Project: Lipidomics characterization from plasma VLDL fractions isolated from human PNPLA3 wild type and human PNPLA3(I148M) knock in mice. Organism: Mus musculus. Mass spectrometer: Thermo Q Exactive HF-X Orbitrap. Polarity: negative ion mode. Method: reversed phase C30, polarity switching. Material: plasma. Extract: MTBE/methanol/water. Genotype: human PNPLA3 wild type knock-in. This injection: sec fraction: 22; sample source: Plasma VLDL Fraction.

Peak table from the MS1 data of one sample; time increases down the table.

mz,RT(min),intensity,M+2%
427.156,19.90,9.7e4,-
362.942,19.90,7.6e4,-
482.467,19.90,6.6e4,-
229.108,19.90,6.1e4,-
598.548,19.91,1.1e5,-
840.945,19.91,8.7e4,-
466.945,19.91,8.6e4,-
225.897,19.91,7.9e4,-
442.895,19.91,7.2e4,-
540.509,19.91,7.1e4,-
224.968,19.93,1.6e5,-
249.214,19.93,1.2e5,-
581.533,19.93,1.0e5,-
348.870,19.93,9.5e4,-
456.898,19.93,8.2e4,-
485.162,19.93,7.1e4,-
247.094,19.93,7.1e4,-
208.050,19.93,6.6e4,-
653.609,19.94,9.1e4,-
253.089,19.96,9.5e4,-
266.910,19.96,9.4e4,-
231.048,19.96,7.7e4,-
371.169,19.96,6.3e4,-
207.931,19.96,6.1e4,-
285.967,19.97,8.7e4,-
244.107,19.97,7.8e4,-
535.936,19.97,7.4e4,-
232.932,19.99,1.0e5,-
399.960,19.99,9.4e4,-
294.179,19.99,9.3e4,-
542.855,19.99,8.4e4,-
514.894,19.99,8.0e4,-
236.106,20.00,9.4e4,-
525.491,20.00,9.0e4,-
372.127,20.00,8.7e4,-
731.623,20.00,8.3e4,-
342.053,20.00,8.3e4,-
514.921,20.00,7.4e4,-
337.906,20.00,6.6e4,-
496.484,20.00,6.5e4,-
